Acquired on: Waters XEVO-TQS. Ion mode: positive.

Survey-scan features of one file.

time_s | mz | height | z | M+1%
223 | 69.704 | 2.1e6 | - | -
223 | 69.384 | 1.9e6 | - | -
223 | 55.807 | 1.8e6 | - | -
223 | 234.731 | 1.7e6 | - | -
225 | 132.849 | 2.8e6 | - | -
225 | 236.203 | 2.7e6 | - | -
225 | 85.010 | 2.2e6 | - | -
225 | 235.627 | 2.0e6 | - | -
227 | 292.615 | 2.9e6 | - | -
227 | 95.065 | 2.5e6 | - | -
229 | 101.213 | 2.4e6 | - | -
229 | 146.425 | 2.3e6 | - | -
229 | 282.883 | 2.3e6 | - | -
229 | 218.786 | 2.3e6 | - | -
229 | 130.031 | 1.7e6 | - | -
231 | 387.058 | 3.1e6 | - | -
231 | 199.255 | 2.9e6 | - | -
231 | 266.811 | 2.5e6 | - | -
231 | 121.962 | 2.2e6 | - | -
231 | 239.149 | 2.1e6 | - | -
231 | 387.122 | 2.0e6 | - | -
231 | 179.340 | 1.9e6 | - | -
231 | 121.898 | 1.8e6 | - | -
231 | 171.528 | 1.7e6 | - | -
233 | 134.002 | 3.3e6 | - | -
233 | 199.127 | 3.0e6 | - | -
233 | 220.707 | 2.8e6 | - | -
233 | 283.139 | 2.3e6 | - | -
233 | 349.154 | 2.0e6 | - | -
236 | 179.276 | 3.9e6 | - | -
236 | 179.212 | 3.4e6 | - | -
236 | 179.789 | 3.2e6 | - | -
236 | 176.651 | 2.8e6 | - | -
236 | 221.283 | 2.3e6 | - | -
236 | 223.076 | 2.3e6 | - | -
236 | 55.935 | 2.2e6 | - | -
236 | 179.853 | 2.1e6 | - | -
238 | 178.764 | 3.1e6 | - | -
238 | 295.753 | 2.5e6 | - | -
238 | 372.652 | 2.1e6 | - | -
238 | 295.817 | 1.9e6 | - | -
238 | 282.947 | 1.7e6 | - | -
238 | 295.625 | 1.5e6 | - | -
240 | 223.204 | 2.8e6 | - | -
240 | 222.500 | 2.6e6 | - | -
240 | 223.333 | 1.9e6 | - | -
242 | 387.186 | 2.7e6 | - | -
242 | 220.643 | 2.4e6 | - | -
242 | 158.080 | 1.9e6 | - | -
242 | 218.722 | 1.8e6 | - | -
242 | 386.802 | 1.7e6 | - | -
242 | 101.405 | 1.7e6 | - | -
242 | 74.443 | 1.6e6 | - | -
244 | 194.965 | 3.1e6 | - | -
244 | 117.607 | 2.3e6 | - | -
244 | 199.191 | 2.1e6 | - | -
244 | 453.324 | 2.1e6 | - | -
244 | 199.319 | 2.0e6 | - | -
244 | 238.829 | 1.9e6 | - | -
246 | 198.935 | 3.9e6 | - | -
246 | 221.604 | 3.1e6 | - | -
246 | 221.155 | 3.1e6 | - | -
246 | 112.997 | 2.1e6 | - | -
248 | 134.066 | 3.3e6 | - | -
248 | 183.439 | 2.4e6 | - | -
248 | 100.829 | 2.2e6 | - | -
248 | 223.268 | 2.2e6 | - | -
248 | 113.061 | 2.1e6 | - | -
248 | 150.395 | 2.1e6 | - | -
250 | 182.222 | 1.5e7 | - | -
250 | 182.286 | 1.5e7 | - | -
250 | 182.030 | 1.4e7 | - | -
250 | 182.414 | 1.3e7 | - | -
250 | 182.350 | 1.3e7 | - | -
250 | 181.966 | 1.3e7 | - | -
250 | 181.774 | 1.2e7 | - | -
250 | 181.646 | 8.5e6 | - | -
250 | 182.542 | 7.1e6 | - | -
250 | 182.606 | 3.8e6 | - | -
250 | 183.246 | 3.5e6 | - | -
250 | 183.118 | 3.5e6 | - | -
250 | 181.582 | 3.3e6 | - | -
250 | 128.494 | 2.7e6 | - | -
250 | 217.313 | 2.7e6 | - | -
250 | 182.670 | 2.6e6 | - | -
250 | 283.395 | 2.5e6 | - | -
250 | 178.700 | 2.4e6 | - | -
250 | 183.375 | 2.3e6 | - | -
250 | 182.734 | 2.2e6 | - | -
250 | 132.913 | 2.1e6 | - | -
250 | 217.377 | 1.9e6 | - | -
250 | 117.543 | 1.7e6 | - | -
250 | 198.807 | 1.5e6 | - | -
252 | 182.094 | 1.8e7 | - | -
252 | 182.158 | 1.5e7 | - | -
252 | 181.902 | 1.4e7 | - | -
252 | 181.838 | 1.2e7 | - | -
252 | 181.710 | 9.2e6 | - | -
252 | 182.478 | 8.5e6 | - | -
252 | 182.990 | 2.9e6 | - | -
